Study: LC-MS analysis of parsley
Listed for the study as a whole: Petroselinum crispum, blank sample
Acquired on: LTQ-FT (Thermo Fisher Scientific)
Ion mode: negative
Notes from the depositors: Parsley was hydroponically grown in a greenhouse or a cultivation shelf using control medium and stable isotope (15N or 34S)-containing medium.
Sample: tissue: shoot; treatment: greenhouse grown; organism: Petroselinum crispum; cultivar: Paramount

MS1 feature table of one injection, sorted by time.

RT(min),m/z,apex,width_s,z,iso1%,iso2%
34.92,926.3469,3.2e4,35,-,-,-
34.92,761.2104,2.9e4,11,-,-,-
34.92,523.1697,2.7e4,18,-,-,-
34.98,477.1619,1.3e5,24,1,21,-
34.98,889.3352,1.0e5,17,-,-,-
34.98,443.1923,8.2e4,21,1,27,-
34.98,933.2840,3.6e4,20,-,-,-
34.98,656.1819,3.4e4,17,-,-,-
34.98,781.2748,2.7e4,15,-,-,-
34.98,703.1870,2.1e4,15,-,-,-
35.04,833.2352,1.4e5,20,1,34,-
35.04,985.3392,1.3e5,13,1,46,-
35.04,475.1462,5.8e4,36,-,-,-
35.04,791.2999,4.2e4,17,-,-,-
35.04,865.2957,3.9e4,15,-,-,-
35.04,1089.3116,1.9e4,28,-,-,-
35.04,955.3485,1.8e4,29,-,-,-
35.10,623.1618,1.3e5,18,1,30,-
35.10,1069.3014,1.3e5,18,1,56,-
35.10,641.1719,9.3e4,18,1,26,-
35.10,519.1364,8.9e4,32,-,-,-
35.10,1087.3112,8.1e4,18,-,-,-
35.10,414.1046,5.5e4,29,-,-,-
35.10,803.2675,4.6e4,13,-,-,-
35.10,941.3546,3.5e4,25,1,47,-
35.10,827.2751,2.3e4,21,-,-,-
35.10,357.1190,2.2e4,24,-,-,-
35.10,913.2384,2.1e4,18,-,-,-
35.10,891.6468,9.9e3,25,-,-,-
35.14,435.1869,6.2e4,25,-,-,-
35.14,543.1098,3.1e4,24,-,-,-
35.14,944.2020,2.6e4,17,-,-,-
35.14,579.1574,1.5e4,32,-,-,-
35.18,565.2509,6.9e4,17,1,25,-
35.18,929.2367,5.6e4,14,1,38,-
35.18,823.2863,4.3e4,21,-,-,-
35.18,391.1976,4.2e4,25,-,-,-
35.18,769.2701,4.2e4,17,-,-,-
35.18,627.2125,4.1e4,28,-,-,-
35.18,1125.3394,3.0e4,19,-,-,-
35.18,1259.4354,2.6e4,17,-,-,-
35.18,467.1573,2.6e4,21,-,-,-
35.18,891.0370,2.3e4,17,-,-,-
35.18,323.1351,1.8e4,15,-,-,-
35.18,178.2609,1.7e4,10,-,-,-
35.18,519.2442,1.5e4,10,-,-,-
35.18,476.1509,1.5e4,25,-,-,-
35.23,949.3187,1.3e5,17,1,40,24
35.23,851.3551,1.1e5,17,1,36,-
35.23,721.2558,7.0e4,17,1,39,-
35.23,451.2183,4.8e4,28,-,-,-
35.23,897.3220,4.0e4,13,-,-,-
35.23,1071.2774,3.4e4,28,-,-,-
35.23,571.1306,3.3e4,15,-,-,-
35.23,807.2990,2.8e4,25,-,-,-
35.23,479.1816,2.5e4,36,-,-,-
35.23,877.2829,2.4e4,25,-,-,-
35.23,969.3194,2.1e4,25,-,-,-
35.23,825.3048,1.9e4,28,-,-,-
35.23,445.2468,1.5e4,13,-,-,-
35.23,545.0569,1.3e4,25,-,-,-
35.27,863.2817,1.3e5,16,1,43,-
35.27,927.3350,1.1e5,17,1,42,-
35.27,1247.3502,6.7e4,13,-,-,-
35.27,849.3439,6.0e4,26,-,-,-
35.27,783.3664,4.3e4,13,-,-,-
35.27,775.2299,3.5e4,29,-,-,-
35.27,395.1946,3.2e4,32,-,-,-
35.27,685.2567,2.6e4,18,-,-,-
35.27,520.1387,2.6e4,25,-,-,-
35.27,437.2041,1.8e4,36,-,-,-
35.27,879.2988,1.6e4,40,-,-,-
35.33,741.3554,1.4e5,11,1,38,-
35.33,847.2154,1.3e5,11,1,40,-
35.33,797.3428,1.3e5,18,1,35,-
35.33,801.2076,7.0e4,16,1,41,-
35.33,829.3725,3.7e4,11,-,-,-
35.33,871.3468,3.6e4,16,-,-,-
35.33,461.1662,3.5e4,16,-,-,-
35.33,347.1707,2.5e4,18,-,-,-
35.33,887.3002,2.1e4,10,-,-,-
35.33,507.1752,2.1e4,17,-,-,-
35.33,235.1193,2.1e4,25,-,-,-
35.33,853.3743,1.8e4,21,-,-,-
35.33,561.1828,1.7e4,22,-,-,-
35.33,921.3231,1.5e4,21,-,-,-
35.39,503.1761,1.4e5,27,1,30,-
35.39,817.3329,1.1e5,18,1,43,-
35.39,663.2130,8.5e4,18,1,35,-
35.39,345.1190,6.4e4,19,-,-,-
35.39,735.2347,6.1e4,21,1,29,-
35.39,867.3125,5.8e4,23,-,-,-
35.39,899.3422,5.1e4,21,-,-,-
35.39,391.1246,4.1e4,19,-,-,-
35.39,463.1464,2.7e4,16,-,-,-
35.39,549.1473,2.1e4,22,-,-,-
35.39,361.1507,1.8e4,32,-,-,-
35.39,311.0988,1.8e4,29,-,-,-
35.46,577.2709,1.4e5,19,1,28,-
35.46,329.0879,9.5e4,22,1,16,-
35.46,703.2107,5.9e4,18,-,-,-
35.46,505.1911,4.4e4,22,-,-,-
35.46,521.1882,2.0e4,31,-,-,-
35.46,689.2652,1.9e4,18,-,-,-
35.46,573.1456,1.8e4,18,-,-,-
35.46,363.1669,1.8e4,19,-,-,-
35.46,423.1877,1.7e4,26,-,-,-
35.53,615.1541,2.6e4,16,-,-,-
35.53,535.2025,2.5e4,15,-,-,-
35.53,597.1449,2.4e4,15,-,-,-
35.53,679.2051,2.1e4,22,-,-,-
35.59,295.1400,6.9e4,21,-,-,-
35.59,725.2141,5.1e4,28,1,34,-
35.59,527.2340,4.3e4,21,1,22,-
35.59,529.2476,2.1e4,10,-,-,-
35.59,232.0831,1.8e4,18,-,-,-
35.59,563.2305,1.5e4,18,-,-,-
35.59,531.1720,1.3e4,14,-,-,-
35.59,513.2147,1.2e4,18,-,-,-
35.59,435.1519,1.1e4,13,-,-,-
35.59,525.1607,1.0e4,14,-,-,-
35.64,1133.3004,4.8e4,21,1,59,-
35.64,581.2451,4.8e4,18,-,-,-
35.64,533.2452,4.8e4,17,1,24,-
35.64,745.2172,3.5e4,17,1,38,-
35.64,586.1471,2.8e4,13,-,-,-
35.64,307.1400,2.3e4,21,-,-,-
35.64,749.2427,2.1e4,13,-,-,-
35.64,669.2538,1.6e4,52,-,-,-
35.64,351.1316,1.2e4,14,-,-,-
35.64,469.1943,1.2e4,18,-,-,-
35.64,457.1915,1.2e4,26,-,-,-
35.64,349.1638,9.8e3,13,-,-,-
35.70,509.2200,7.7e4,10,-,-,-
35.70,645.2425,5.0e4,17,-,-,-
35.70,377.1455,4.3e4,24,-,-,-
35.70,593.2073,3.5e4,19,-,-,-
35.70,733.2599,3.3e4,18,-,-,-
35.70,677.2271,2.6e4,15,-,-,-
35.70,463.2189,2.6e4,13,-,-,-
35.70,532.1673,1.7e4,13,-,-,-
35.70,547.2014,1.6e4,13,-,-,-
35.70,949.3268,1.6e4,13,-,-,-
35.70,701.2687,1.5e4,40,-,-,-
35.75,473.2061,1.5e5,15,1,24,-
35.75,641.1720,6.2e4,18,1,25,-
35.75,341.0879,4.5e4,33,-,-,-
35.75,715.2447,3.5e4,21,-,-,-
35.75,671.1821,2.5e4,21,-,-,-
35.75,285.0983,2.2e4,23,-,-,-
35.75,661.2327,2.1e4,13,-,-,-
35.75,465.1040,2.0e4,10,-,-,-
35.75,731.2437,1.5e4,15,-,-,-
35.75,753.2822,1.1e4,13,-,-,-
35.80,519.2111,1.1e5,15,1,31,-
35.80,909.2244,8.5e4,15,1,42,-
35.80,797.3485,6.2e4,12,1,38,-
35.80,455.1956,6.1e4,15,-,-,-
35.80,881.3277,3.1e4,18,-,-,-
35.80,345.0824,1.0e4,27,-,-,-
35.85,891.3171,1.4e5,15,1,44,-
35.85,805.3131,6.8e4,12,-,-,-
35.85,1029.2638,5.1e4,14,-,-,-
35.85,933.2850,4.8e4,14,-,-,-
35.85,615.2504,3.0e4,15,-,-,-
35.85,867.2697,2.6e4,20,-,-,-
35.85,152.0116,2.2e4,24,-,-,-
35.85,417.0385,2.2e4,27,-,-,-
35.85,899.3451,1.6e4,35,-,-,-
35.85,417.2316,9.9e3,14,-,-,-
35.90,1253.3180,1.0e5,14,1,40,-
35.90,759.1989,7.0e4,20,1,37,-
35.90,833.2649,2.3e4,35,-,-,-
35.90,839.2089,1.9e4,14,-,-,-
35.90,429.1405,1.5e4,38,-,-,-
35.90,834.2849,1.3e4,24,-,-,-
35.90,471.2084,1.1e4,21,-,-,-
35.94,647.2762,1.3e5,14,1,26,-
35.94,913.3198,4.8e4,14,-,-,-
35.94,981.3020,4.0e4,14,-,-,-
35.94,515.0770,2.5e4,24,-,-,-
35.94,723.2832,1.3e4,20,-,-,-
35.99,665.2283,6.3e4,15,-,-,-
35.99,817.2399,5.4e4,23,1,41,-
35.99,735.2702,4.4e4,17,-,-,-
35.99,941.3105,3.5e4,39,-,-,-
35.99,851.2744,3.2e4,23,1,44,-
35.99,541.2132,2.9e4,18,-,-,-
35.99,759.3343,2.8e4,14,-,-,-
35.99,865.2496,2.1e4,14,-,-,-
35.99,581.2100,1.3e4,22,-,-,-
35.99,241.0721,9.4e3,18,-,-,-
36.04,853.2949,1.1e5,18,1,43,-
36.04,761.2106,3.9e4,24,-,-,-
36.04,887.3380,3.4e4,21,-,-,-
36.04,725.2482,3.4e4,15,-,-,-
36.04,405.0494,2.8e4,37,-,-,-
36.04,437.1674,2.2e4,21,-,-,-
36.09,923.3028,1.1e5,19,1,49,-
36.09,481.1937,4.8e4,22,-,-,-
36.09,435.1876,4.1e4,19,-,-,-
36.09,937.2514,3.5e4,12,-,-,-
36.09,343.1039,2.6e4,17,-,-,-
36.09,823.1602,2.4e4,18,-,-,-
36.09,943.3267,1.7e4,18,-,-,-
36.09,921.2902,1.5e4,21,-,-,-
36.14,979.2559,1.4e5,13,-,-,-
36.14,517.1475,1.3e5,20,-,-,-
36.14,1013.2743,1.1e5,17,1,51,-
36.14,957.3081,8.9e4,17,-,-,-
36.14,1028.2601,7.4e4,27,-,-,-
36.14,883.2352,6.3e4,15,1,46,-
36.14,897.3207,3.8e4,22,-,-,-
36.14,781.2313,3.7e4,13,-,-,-
36.14,563.1607,3.4e4,33,-,-,-
36.14,849.2669,3.1e4,17,-,-,-
36.14,509.2195,2.8e4,15,-,-,-
36.14,395.1931,1.2e4,25,-,-,-
36.14,349.1501,1.1e4,17,-,-,-
36.14,223.0824,1.1e4,81,-,-,-
36.14,501.1608,1.1e4,27,-,-,-
36.20,561.1457,1.5e5,25,1,24,-
36.20,539.1984,1.4e5,17,1,24,-
36.20,655.1510,6.6e4,17,-,-,-
36.20,473.1299,5.8e4,25,-,-,-
36.20,579.1913,4.7e4,25,1,24,-
36.20,519.1354,2.3e4,29,-,-,-
36.20,503.1747,1.9e4,23,-,-,-
36.20,615.2443,1.0e4,28,-,-,-
36.26,511.1455,7.5e4,19,1,23,-
36.26,465.1384,5.7e4,19,-,-,-
36.26,438.1338,3.8e4,25,-,-,-
36.26,433.1349,1.9e4,19,-,-,-
36.26,371.1718,1.0e4,19,-,-,-
36.33,661.1966,5.1e4,15,-,-,-
36.33,431.1559,2.7e4,37,-,-,-
36.33,360.1092,2.6e4,15,-,-,-
36.33,387.1306,1.9e4,19,-,-,-
36.33,931.3613,1.2e4,20,-,-,-
36.33,293.0879,9.8e3,27,-,-,-
36.40,461.1667,1.1e5,20,1,17,-
36.40,437.2028,5.8e4,15,-,-,-
36.40,711.1411,4.0e4,16,-,-,-
36.40,409.1716,3.7e4,24,-,-,-
36.40,363.1659,3.4e4,19,-,-,-
36.40,527.2340,3.3e4,34,-,-,-
36.40,657.2989,3.3e4,24,-,-,-
36.40,495.1754,3.0e4,19,-,-,-
36.40,465.1973,2.1e4,42,-,-,-
36.40,663.2104,2.0e4,15,-,-,-
36.40,499.2042,1.7e4,15,-,-,-
36.40,569.2108,1.6e4,40,-,-,-
36.40,405.1753,1.1e4,24,-,-,-
36.40,423.1876,9.9e3,27,-,-,-
36.45,837.3015,9.4e4,16,1,42,-
36.45,709.2899,3.1e4,24,-,-,-
36.45,455.0968,2.9e4,27,-,-,-
36.45,731.3361,2.7e4,15,-,-,-
36.45,511.2049,2.4e4,42,-,-,-
36.45,449.1674,2.4e4,24,-,-,-
36.45,375.1655,1.4e4,31,-,-,-
36.45,435.1499,1.1e4,23,-,-,-
36.52,885.3612,8.7e4,18,1,46,-
36.52,377.1453,5.0e4,27,1,13,-
36.52,811.3259,4.6e4,15,-,-,-
36.52,671.2754,4.5e4,22,1,33,-
36.52,497.1903,4.4e4,16,-,-,-
36.52,415.1403,3.4e4,15,-,-,-
36.52,797.2628,2.5e4,27,-,-,-
36.52,455.1765,2.5e4,35,-,-,-
36.52,757.3208,2.1e4,18,-,-,-
36.52,867.3062,2.0e4,23,-,-,-
36.52,725.2901,1.8e4,18,-,-,-
36.52,639.2898,1.4e4,15,-,-,-
36.52,533.1535,1.3e4,26,-,-,-
36.52,905.3811,1.3e4,18,-,-,-
36.52,509.1259,1.1e4,18,-,-,-
36.59,587.2553,1.1e5,15,1,28,-
36.59,777.3357,7.8e4,15,-,-,-
36.59,621.2963,6.6e4,15,-,-,-
36.59,799.3243,4.3e4,15,-,-,-
36.59,887.3822,3.0e4,26,-,-,-
36.59,442.1570,2.8e4,18,-,-,-
36.59,625.2692,2.2e4,18,-,-,-
36.59,479.2123,2.0e4,38,-,-,-
36.59,451.2170,1.9e4,19,-,-,-
36.59,781.2758,1.9e4,41,-,-,-
36.59,825.3004,1.6e4,27,-,-,-
36.59,813.3381,1.6e4,15,-,-,-
36.59,741.3307,1.4e4,15,-,-,-
36.66,461.1090,7.1e4,19,1,23,-
36.66,525.2185,6.2e4,27,-,-,-
36.66,477.1970,5.7e4,26,-,-,-
36.66,479.1183,5.4e4,19,-,-,-
36.66,771.3284,5.0e4,23,1,42,-
36.66,361.1503,2.7e4,26,-,-,-
36.66,687.2147,2.7e4,18,-,-,-
36.66,507.1161,2.0e4,15,-,-,-
36.66,641.3060,1.9e4,22,-,-,-
36.66,423.0967,1.7e4,35,-,-,-
36.66,389.1455,1.1e4,19,-,-,-
36.66,421.2096,1.0e4,15,-,-,-
36.71,529.2498,5.9e4,23,-,-,-
36.71,341.0880,5.5e4,18,-,-,-
36.71,393.1768,5.0e4,15,1,20,-
36.71,561.2193,4.0e4,23,-,-,-
36.71,475.1517,3.4e4,23,-,-,-
36.71,889.3981,2.0e4,15,-,-,-
36.71,503.1751,1.9e4,28,-,-,-
36.71,519.1732,1.6e4,18,-,-,-
36.77,509.2223,1.1e5,17,1,22,-
36.77,515.2347,3.1e4,30,-,-,-
36.77,469.2287,1.7e4,55,-,-,-
36.84,685.1627,1.4e5,14,1,28,-
36.84,655.1517,1.0e5,14,-,-,-
36.84,487.1457,1.0e5,40,1,22,-
36.84,365.1823,3.7e4,14,-,-,-
36.84,803.2945,3.5e4,27,-,-,-
36.84,795.3269,3.1e4,17,-,-,-
36.84,641.1682,3.0e4,29,-,-,-
36.84,389.1802,1.6e4,32,-,-,-
36.84,565.1754,1.5e4,18,-,-,-
36.90,1261.3424,1.1e5,12,-,-,-
36.90,847.2840,1.0e5,10,-,-,-
36.90,813.2449,7.3e4,19,-,-,-
36.90,630.6708,6.4e4,10,-,-,-
36.90,943.4060,3.8e4,17,-,-,-
36.90,849.2957,3.6e4,19,-,-,-
36.95,793.2209,1.0e5,12,2,82,-
36.95,1111.3830,8.6e4,15,-,-,-
36.95,508.2107,8.6e4,19,-,-,-
36.95,705.1074,2.4e4,23,-,-,-
37.00,845.3470,1.3e5,14,-,-,-
37.00,761.2847,6.2e4,26,1,40,-
37.00,805.3130,5.5e4,24,-,-,-
37.00,517.2326,5.4e4,17,-,-,-
37.00,1109.3314,5.0e4,15,-,-,-
37.00,603.2259,4.2e4,11,-,-,-
37.00,816.2057,4.0e4,14,-,-,-
37.00,595.1630,1.8e4,17,-,-,-
37.00,650.9133,1.4e4,11,-,-,-
37.00,941.3562,1.4e4,22,-,-,-
37.04,563.2353,1.4e5,19,1,30,-
37.04,791.2947,5.6e4,20,-,-,-
37.04,703.2412,5.3e4,19,-,-,-
37.04,1015.2404,5.2e4,19,-,-,-
37.04,673.1762,4.5e4,26,-,-,-
37.08,889.3356,1.5e5,17,1,38,-
37.08,757.2563,1.1e5,23,1,44,-
37.08,1303.8915,1.0e5,17,2,137,-
37.08,327.0983,8.2e4,26,-,-,-
37.08,831.2969,7.8e4,26,1,39,-
37.08,533.1152,6.7e4,23,-,-,-
37.08,814.2440,6.3e4,20,-,-,-
37.08,1140.3398,6.1e4,17,2,156,-
37.08,1466.9412,6.1e4,13,-,-,-
37.08,443.1561,4.9e4,23,-,-,-
37.08,311.0989,4.8e4,19,-,-,-
37.08,1095.3551,4.4e4,20,-,-,-
37.08,407.1029,3.9e4,19,-,-,-
37.08,361.0695,3.6e4,22,-,-,-
37.08,1135.4091,3.4e4,25,-,-,-
37.08,1141.8349,2.8e4,10,-,-,-
37.08,650.9880,2.0e4,17,-,-,-
37.08,977.5927,1.4e4,13,-,-,-
37.12,789.3207,1.2e5,17,1,37,-
37.12,997.3543,5.4e4,16,1,42,-
37.12,689.2688,2.9e4,17,-,-,-
37.12,130.2416,2.8e4,25,-,-,-
37.12,760.2794,2.7e4,16,-,-,-
37.12,651.0288,2.6e4,16,3,102,-
37.12,659.2061,2.4e4,16,-,-,-
37.12,687.1573,2.1e4,20,-,-,-
37.12,819.2797,1.8e4,13,-,-,-
37.12,401.1100,1.8e4,16,-,-,-
37.17,647.2176,1.3e5,16,1,37,-
37.17,775.2624,6.7e4,12,-,-,-
37.17,689.1515,5.1e4,29,-,-,-
37.17,423.0698,3.4e4,20,-,-,-
37.17,704.1026,2.5e4,22,-,-,-
37.17,472.1745,1.6e4,15,-,-,-
37.22,991.4034,1.4e5,15,1,49,-
37.22,713.2969,1.2e5,15,-,-,-
37.22,771.2682,9.7e4,20,-,-,-
37.22,671.2551,7.8e4,29,1,31,-
37.22,1293.3780,6.7e4,15,-,-,-
37.22,731.3122,6.4e4,12,-,-,-
37.22,673.2715,5.2e4,26,-,-,-
37.22,763.3003,4.6e4,26,1,34,-
37.22,972.2651,3.2e4,14,-,-,-
37.22,449.1676,3.2e4,31,-,-,-
37.22,333.1203,1.8e4,30,-,-,-
37.27,965.7598,1.0e5,12,-,-,-
37.27,665.2585,6.8e4,15,-,-,-
37.27,711.3070,6.6e4,12,-,-,-
37.27,433.2082,6.4e4,19,-,-,-
37.27,624.2002,1.9e4,15,-,-,-
37.27,403.1622,1.6e4,19,-,-,-
37.27,387.1312,1.1e4,20,-,-,-
37.32,933.2846,1.3e5,13,1,38,-
